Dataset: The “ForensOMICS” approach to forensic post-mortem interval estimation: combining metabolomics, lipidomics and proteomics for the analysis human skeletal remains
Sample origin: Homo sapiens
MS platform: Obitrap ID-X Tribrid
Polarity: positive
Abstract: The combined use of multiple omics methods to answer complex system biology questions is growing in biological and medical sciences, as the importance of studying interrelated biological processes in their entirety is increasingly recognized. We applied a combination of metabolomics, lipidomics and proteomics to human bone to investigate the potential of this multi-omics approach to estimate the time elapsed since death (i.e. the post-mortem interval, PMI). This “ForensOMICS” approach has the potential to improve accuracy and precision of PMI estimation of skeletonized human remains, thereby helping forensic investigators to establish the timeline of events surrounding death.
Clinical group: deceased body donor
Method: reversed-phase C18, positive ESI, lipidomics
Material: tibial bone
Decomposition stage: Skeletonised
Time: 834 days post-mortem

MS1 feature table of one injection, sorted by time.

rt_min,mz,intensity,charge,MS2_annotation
8.81,674.630,4.0e6,1,
8.81,651.554,1.1e6,1,
8.84,568.567,1.0e6,1,Cer 36:0;O2; C36H73NO3 [M+H]+
8.87,724.490,2.4e6,1,
8.87,679.432,1.1e6,1,
8.88,766.656,1.1e6,1,
8.90,610.577,8.4e6,1,
8.91,565.520,7.0e6,1,C36H69O4+
8.91,587.501,1.6e6,1,
8.91,582.546,1.4e6,1,C36H72NO4+
8.92,584.562,6.0e6,1,
8.92,539.504,5.1e6,1,C34H67O4+
8.92,561.486,1.4e6,1,C34H66NaO4+
8.97,813.685,2.9e7,1,C47H93N2O6P [M+H]+
8.97,758.222,2.8e6,1,
8.97,792.672,1.7e6,1,
8.97,835.667,1.2e6,1,C47H93N2NaO6P+
9.00,787.669,1.9e7,1,
9.04,818.687,1.2e6,1,
9.04,662.588,9.9e5,1,
9.13,548.504,8.8e6,1,C35H66NO3+
9.13,475.416,1.2e6,1,
9.14,576.536,1.4e6,1,
9.21,726.640,1.4e6,1,
9.21,815.699,1.3e6,1,SM 42:1;O2; C47H95N2O6P [M+H]+
9.24,784.667,1.1e6,1,HexCer 40:1;O2; C46H89NO8 [M+H]+
9.27,789.685,1.1e6,-,SM 40:0;O2; C45H93N2O6P [M+H]+
9.30,616.564,1.3e6,1,
9.31,646.614,1.0e7,1,Cer 42:3;O2; C42H79NO3 [M+H]+
9.31,594.583,7.3e6,1,
9.31,656.620,3.2e6,1,C40H82NO5+
9.31,628.604,2.5e6,1,C42H78NO2+
9.31,576.572,2.3e6,1,
9.31,670.635,1.5e6,1,C41H83NO5 [M+H]+
9.32,801.685,7.0e6,1,
9.33,668.596,1.8e6,1,C42H79NNaO3+
9.35,602.588,1.2e6,1,
9.36,620.598,3.9e6,1,
9.36,642.580,1.0e6,1,
9.42,610.577,1.9e7,1,C38H76NO4+
9.42,565.520,1.1e7,1,C36H69O4+
9.42,587.502,1.6e6,1,
9.42,767.659,1.1e6,-,
9.42,768.669,1.0e6,1,
9.44,697.635,1.6e6,1,C43H85O6+
9.44,722.627,1.4e6,1,
9.45,700.646,1.5e7,1,
9.45,742.693,5.0e6,1,
9.45,766.656,2.2e6,-,
9.48,832.241,1.7e6,1,
9.49,795.691,1.8e6,-,
9.52,794.687,3.7e6,-,
9.53,820.703,3.1e6,1,
9.53,792.672,1.7e6,1,
9.53,974.751,1.7e6,1,Hex2Cer 42:1;O2; C54H103NO13 [M+H]+
9.57,640.624,1.4e6,1,
9.57,593.551,1.3e6,1,
9.57,638.609,1.3e6,1,
9.57,634.614,1.8e6,1,
9.58,910.843,1.5e6,1,
9.60,612.593,1.0e6,1,
9.63,815.700,2.9e7,1,SM 42:1;O2; C47H95N2O6P [M+H]+
9.63,608.598,1.9e6,1,Cer 39:1;O2; C39H77NO3 [M+H]+
9.63,837.682,1.4e6,1,
9.69,610.577,1.5e6,1,C38H76NO4+
9.73,714.661,2.2e6,1,
9.76,724.625,1.5e6,1,
9.83,726.640,2.9e6,1,
9.83,812.698,1.5e6,1,HexCer 42:1;O2; C48H93NO8 [M+H]+
9.83,772.622,1.4e6,1,
9.84,744.592,1.0e6,1,
9.88,648.630,5.0e7,1,
9.88,630.619,1.2e7,1,C42H80NO2+
9.88,670.612,7.5e6,1,
9.88,693.687,3.1e6,1,
9.88,906.260,1.7e6,-,
9.88,907.260,1.7e6,1,
9.92,644.596,4.4e6,1,
9.95,622.614,3.4e7,1,Cer 40:1;O2; C40H79NO3 [M+H]+
9.95,684.651,1.2e7,1,C42H86NO5+
9.95,604.604,9.6e6,1,C40H78NO2+
9.95,667.672,1.9e6,1,
9.96,755.532,1.9e6,-,
9.96,835.586,1.7e6,-,
9.96,777.545,1.6e6,2,
9.96,659.514,1.6e6,1,
9.96,628.500,1.4e6,-,
9.96,994.813,1.4e6,1,
9.96,563.069,1.3e6,3,
9.96,584.474,1.3e6,1,
9.96,992.746,1.2e6,-,
9.97,647.460,1.8e8,1,
10.00,770.724,5.3e6,1,
10.00,725.666,2.0e6,1,
10.00,822.719,1.5e6,1,
10.00,496.386,1.1e6,-,
10.00,505.892,1.1e6,-,
10.00,906.775,1.0e6,-,
10.00,548.394,1.0e6,-,
10.00,464.374,9.9e5,-,
10.01,750.659,1.6e6,1,
10.02,728.677,2.7e7,1,
10.03,890.779,1.2e6,1,
10.04,934.805,1.5e6,1,
10.05,662.646,1.8e6,1,
10.05,932.791,1.7e6,1,
10.09,664.588,1.4e6,-,
10.12,888.765,1.1e6,-,C55H98O7 [M+NH4]+
10.13,624.629,1.8e6,1,Cer 40:0;O2; C40H81NO3 [M+H]+
10.15,668.656,9.7e6,1,
10.15,916.795,1.4e6,1,
10.20,698.666,1.4e6,1,C43H87NO5 [M+H]+
10.21,636.630,1.1e7,1,Cer 41:1;O2; C41H81NO3 [M+H]+
10.21,618.619,2.6e6,1,
10.21,658.612,1.9e6,1,C41H81NNaO3+
10.24,980.278,1.6e6,1,
10.26,786.786,1.1e6,1,
10.29,742.693,2.4e6,1,C45H92NO6+
10.32,914.780,1.3e6,-,C57H100O7 [M+NH4]+
10.32,812.801,1.1e6,1,
10.36,827.600,1.1e6,1,
10.40,691.658,2.3e6,1,
10.40,714.734,2.1e6,1,
10.43,732.618,2.3e6,1,
10.43,676.661,1.6e6,1,
10.43,682.671,1.5e6,1,
10.43,760.649,1.4e6,1,
10.44,734.646,1.9e6,1,
10.44,752.801,1.3e6,-,
10.47,699.596,2.2e7,1,
10.47,712.682,4.9e6,1,
10.47,721.578,2.2e6,1,
10.48,650.645,5.1e7,1,Cer 42:1;O2; C42H83NO3 [M+H]+
10.48,744.654,1.4e7,1,
10.48,632.635,1.4e7,1,
10.48,672.627,5.9e6,1,C42H83NNaO3+
10.48,695.703,1.9e6,1,
10.48,864.764,1.0e6,1,
10.49,918.811,2.8e6,1,
10.49,890.780,2.6e6,1,
10.50,682.614,1.1e6,1,
10.53,647.577,3.4e6,1,
10.54,710.645,2.0e7,1,
10.54,367.337,7.3e6,1,
10.54,369.353,6.1e6,1,C27H45+
10.54,664.604,1.7e6,1,CE 18:3; C45H74O2 [M+NH4]+
10.54,756.708,1.5e6,1,
10.55,687.569,4.3e6,1,
10.56,1054.297,1.6e6,1,
10.63,708.630,1.0e7,1,
10.63,663.572,5.5e6,1,
10.63,916.796,2.7e6,1,C57H106NO7+
10.63,944.827,1.8e6,1,
10.67,652.661,3.5e6,1,Cer 42:0;O2; C42H85NO3 [M+H]+
10.68,696.687,1.8e6,1,C44H89NO4 [M+H]+
10.75,664.661,1.7e6,1,Cer 43:1;O2; C43H85NO3 [M+H]+
10.76,814.817,2.1e6,-,
10.76,888.765,1.3e6,1,C55H98O7 [M+NH4]+
10.76,942.812,1.3e6,-,
10.78,815.820,1.1e6,1,
10.78,914.781,1.0e6,-,C57H104NO7+
10.82,800.713,1.7e6,1,C51H94NO5+
10.85,1128.316,1.2e6,1,
10.88,712.660,1.5e6,1,
10.90,920.826,2.1e6,1,
10.90,892.796,1.8e6,1,C55H106NO7+
10.90,710.645,1.7e6,1,
10.91,946.842,1.6e6,1,
10.91,919.815,1.6e6,-,
10.93,780.832,1.2e6,1,
10.98,678.677,1.3e6,-,Cer 44:1;O2; C44H87NO3 [M+H]+
11.02,944.828,1.2e6,1,
11.03,778.672,2.7e6,1,
11.03,750.640,2.2e6,1,
11.22,367.337,1.1e6,1,
11.25,842.848,1.2e6,-,
11.27,710.645,3.1e6,1,
11.27,682.614,1.6e6,1,
11.28,866.816,4.1e6,1,
11.29,784.719,6.0e6,1,
11.29,838.786,4.4e6,1,
11.29,864.802,2.3e6,1,
11.29,892.833,1.5e6,1,
11.29,821.760,1.1e6,1,
11.43,814.817,1.4e6,1,
11.45,766.692,1.6e6,1,TG 44:1; C47H88O6 [M+NH4]+
11.46,794.721,1.6e6,-,
11.49,821.742,1.3e6,-,
11.49,892.796,1.2e6,1,
11.50,792.708,2.8e6,1,
11.50,920.826,1.3e6,1,
11.54,818.724,4.9e6,1,
11.54,846.753,4.4e6,1,
11.54,844.739,3.5e6,1,TG 50:4; C53H94O6 [M+NH4]+
11.59,872.769,2.6e6,1,
11.59,712.661,1.4e6,1,
11.66,898.784,3.2e6,1,
11.67,870.755,3.8e6,1,TG 52:5; C55H96O6 [M+NH4]+
11.67,896.771,3.5e6,1,TG 54:6; C57H98O6 [M+NH4]+
11.67,924.798,2.6e6,1,
